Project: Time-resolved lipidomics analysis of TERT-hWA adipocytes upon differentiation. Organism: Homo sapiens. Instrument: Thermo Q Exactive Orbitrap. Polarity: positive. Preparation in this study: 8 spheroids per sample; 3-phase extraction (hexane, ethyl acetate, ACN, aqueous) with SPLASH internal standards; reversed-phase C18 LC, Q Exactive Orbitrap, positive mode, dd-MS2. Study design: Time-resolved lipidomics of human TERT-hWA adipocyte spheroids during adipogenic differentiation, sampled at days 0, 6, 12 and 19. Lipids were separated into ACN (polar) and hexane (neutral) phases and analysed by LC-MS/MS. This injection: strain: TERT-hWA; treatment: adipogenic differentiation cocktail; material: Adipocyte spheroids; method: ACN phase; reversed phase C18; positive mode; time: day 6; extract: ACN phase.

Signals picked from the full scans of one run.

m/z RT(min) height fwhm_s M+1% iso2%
659.5138 28.70 5.7e4 40 - -
289.1776 28.70 5.7e4 106 - -
280.1756 28.70 5.6e4 82 - -
253.2163 28.74 8.9e4 743 - -
400.2973 28.74 7.3e4 480 - -
402.3580 28.74 5.8e4 132 - -
305.2454 28.74 5.7e4 119 - -
291.1567 28.74 5.6e4 34 - -
615.4880 28.78 8.4e4 719 - -
257.0998 28.78 8.4e4 778 - -
301.9883 28.78 6.3e4 207 - -
372.0662 28.78 5.3e4 45 - -
332.2066 28.83 1.2e5 844 - -
295.2269 28.83 1.1e5 786 - -
297.1688 28.83 9.6e4 592 - -
330.1700 28.83 8.8e4 717 - -
321.2405 28.83 8.1e4 626 - -
303.9851 28.83 6.9e4 342 - -
322.8685 28.83 5.5e4 11 - -
374.0633 28.83 4.9e4 42 - -
274.8816 28.87 1.2e5 836 - -
346.2226 28.87 8.8e4 1639 - -
348.2020 28.87 6.8e4 347 - -
326.2543 28.87 6.7e4 239 - -
524.8345 28.87 6.6e4 106 - -
344.0350 28.87 5.9e4 191 - -
524.3960 28.87 5.6e4 34 - -
450.3583 28.92 1.4e5 653 - -
571.4617 28.96 1.1e5 825 - -
322.2955 28.96 6.9e4 61 - -
328.2484 28.96 6.7e4 313 - -
261.1312 28.96 6.5e4 180 - -
429.8437 28.96 5.5e4 27 - -
330.1910 28.96 5.1e4 53 - -
292.1757 29.01 6.3e4 93 - -
367.2102 29.01 5.6e4 53 - -
359.2054 29.01 5.0e4 61 - -
284.2222 29.01 5.0e4 34 - -
392.2287 29.05 7.3e4 482 - -
346.0319 29.05 5.7e4 114 - -
493.8944 29.05 5.1e4 48 - -
299.2583 29.09 9.1e4 868 - -
316.2120 29.09 7.1e4 270 - -
371.1013 29.09 5.9e4 71 - -
290.9526 29.09 5.8e4 21 - -
284.3313 29.09 4.9e4 16 - -
310.2004 29.14 6.7e4 74 - -
536.8035 29.14 5.6e4 74 - -
329.1953 29.14 4.3e4 19 - -
338.2321 29.18 9.7e4 459 - -
429.3191 29.18 6.1e4 27 - -
295.1155 29.27 1.2e5 656 - -
302.1965 29.27 1.1e5 1306 - -
274.1885 29.27 8.4e4 605 - -
257.1747 29.27 7.0e4 199 - -
480.1584 29.32 7.5e4 754 - -
391.3111 29.32 6.2e4 382 - -
322.8686 29.32 5.3e4 13 - -
274.1714 29.32 4.7e4 48 - -
286.1652 29.36 5.9e4 24 - -
456.2302 29.36 5.4e4 50 - -
278.1601 29.36 5.1e4 32 - -
366.2641 29.40 1.2e5 445 - -
357.2038 29.40 5.1e4 50 - -
411.1727 29.45 1.3e5 445 - -
265.1801 29.45 1.2e5 642 - -
280.1755 29.45 5.4e4 58 - -
325.1626 29.49 1.3e5 685 - -
367.2099 29.49 7.6e4 21 - -
362.2274 29.49 6.9e4 233 - -
601.4719 29.49 5.6e4 106 - -
256.1621 29.49 5.2e4 26 - -
253.1205 29.49 5.1e4 24 - -
337.2350 29.54 1.1e5 863 - -
276.1808 29.54 7.7e4 382 - -
332.8971 29.54 7.0e4 302 - -
267.2686 29.58 6.7e4 56 - -
493.8944 29.58 6.0e4 16 - -
291.8717 29.58 5.8e4 16 - -
628.1935 29.58 5.8e4 88 - -
672.5261 29.62 6.7e4 188 - -
328.2484 29.62 5.4e4 104 - -
409.3725 29.67 8.3e4 894 - -
684.8035 29.67 5.2e4 26 - -
560.5215 29.67 4.9e4 53 - -
513.4197 29.71 9.1e4 956 - -
319.2845 29.71 6.1e4 34 - -
493.4449 29.71 5.3e4 24 - -
297.2052 29.71 5.2e4 24 - -
283.1754 29.76 7.7e4 310 - -
290.9525 29.80 6.2e4 21 - -
284.3313 29.80 5.7e4 88 - -
541.4510 29.84 8.6e4 634 - -
252.0506 29.84 6.6e4 254 - -
476.4187 29.84 6.1e4 96 - -
456.2301 29.84 5.8e4 138 - -
344.8660 29.89 1.3e5 1094 - -
702.5370 29.89 7.1e4 384 - -
289.1777 29.89 6.0e4 48 - -
416.3741 29.89 5.7e4 50 - -
323.1822 29.89 5.2e4 29 - -
386.1517 29.93 1.4e5 1516 - -
306.9434 29.93 1.3e5 392 - -
497.3979 29.93 7.7e4 220 - -
466.8755 29.98 1.5e5 429 - -
441.2105 29.98 7.0e4 289 - -
258.2068 29.98 5.5e4 32 - -
493.8946 29.98 5.5e4 35 - -
405.2641 29.98 5.5e4 26 - -
305.2453 29.98 5.1e4 29 - -
560.4238 29.98 5.1e4 32 - -
327.1784 30.02 1.1e5 751 - -
425.9068 30.02 7.3e4 276 - -
588.5529 30.02 5.7e4 96 - -
477.9057 30.02 5.5e4 98 - -
363.3108 30.02 5.1e4 34 - -
256.1549 30.02 4.8e4 19 - -
347.8903 30.02 4.7e4 16 - -
371.8850 30.07 5.6e4 35 - -
427.2461 30.07 5.4e4 29 - -
281.2108 30.07 5.1e4 48 - -
256.1621 30.07 4.4e4 11 - -
261.2427 30.11 1.3e5 690 - -
644.4952 30.11 1.1e5 794 - -
320.2070 30.11 9.5e4 709 - -
400.8845 30.11 7.5e4 249 - -
536.8033 30.11 5.9e4 98 - -
302.1591 30.11 5.3e4 53 - -
468.8155 30.15 7.0e4 935 - -
307.1893 30.15 4.8e4 24 - -
364.2335 30.20 8.4e4 709 - -
352.2338 30.20 7.2e4 377 - -
495.8343 30.20 6.4e4 767 - -
330.1910 30.20 4.9e4 13 - -
352.3061 30.24 1.4e5 1012 - -
462.1468 30.24 6.1e4 53 - -
402.3581 30.24 6.0e4 67 - -
371.1011 30.24 4.9e4 24 - -
389.2690 30.24 4.5e4 21 - -
332.0058 30.29 1.0e5 469 - -
346.0319 30.29 5.8e4 27 - -
369.2977 30.29 5.2e4 48 - -
538.1640 30.33 7.3e4 371 - -
601.4720 30.33 6.3e4 69 - -
439.8723 30.33 5.8e4 141 - -
334.2951 30.33 5.4e4 75 - -
397.1839 30.38 8.9e4 735 - -
330.2640 30.38 5.8e4 45 - -
291.1567 30.38 5.7e4 96 - -
322.2954 30.38 4.9e4 40 - -
260.1860 30.42 1.5e5 698 - -
300.2021 30.42 1.5e5 1073 - -
555.4662 30.42 7.3e4 194 - -
327.3818 30.42 5.9e4 61 - -
628.5000 30.47 1.1e5 876 - -
646.4598 30.47 5.6e4 67 - -
267.2686 30.47 5.0e4 51 - -
289.1776 30.51 5.6e4 35 - -
323.1823 30.51 5.2e4 13 - -
353.2301 30.51 5.1e4 53 - -
332.8402 30.51 4.7e4 22 - -
304.2124 30.56 5.5e4 29 - -
585.4498 30.60 7.4e4 300 - -
353.1939 30.60 5.7e4 53 - -
309.1312 30.65 1.1e5 833 - -
288.2253 30.65 8.6e4 461 - -
268.1991 30.65 5.4e4 16 - -
377.2689 30.69 7.6e4 451 - -
279.1802 30.69 7.6e4 640 - -
399.2499 30.69 6.8e4 983 - -
286.1652 30.69 6.2e4 75 - -
261.1311 30.69 6.2e4 37 - -
371.1013 30.69 6.0e4 48 - -
493.8942 30.69 5.8e4 21 - -
319.2844 30.69 5.4e4 24 - -
279.1941 30.69 5.3e4 157 - -
338.2690 30.73 1.3e5 506 - -
271.1895 30.73 7.9e4 996 - -
377.3267 30.73 7.8e4 924 - -
513.3716 30.73 7.7e4 281 - -
462.1469 30.73 6.4e4 11 - -
272.2587 30.73 6.2e4 40 - -
300.1136 30.73 6.1e4 40 - -
274.1714 30.73 5.0e4 29 - -
381.3411 30.78 7.3e4 154 - -
470.8124 30.78 6.8e4 477 - -
252.0506 30.78 5.7e4 37 - -
752.7914 30.78 5.3e4 37 - -
297.2053 30.78 5.3e4 29 - -
602.8505 30.82 1.1e5 273 - -
268.1756 30.82 8.0e4 948 - -
367.2102 30.82 5.6e4 69 - -
374.0633 30.82 4.9e4 21 - -
429.2615 30.87 1.3e5 924 - -
738.8253 30.87 6.3e4 141 - -
427.2460 30.87 5.9e4 21 - -
429.3194 30.87 5.4e4 16 - -
300.2169 30.87 5.3e4 26 - -
263.1634 30.87 5.2e4 32 - -
273.1389 30.87 4.9e4 21 - -
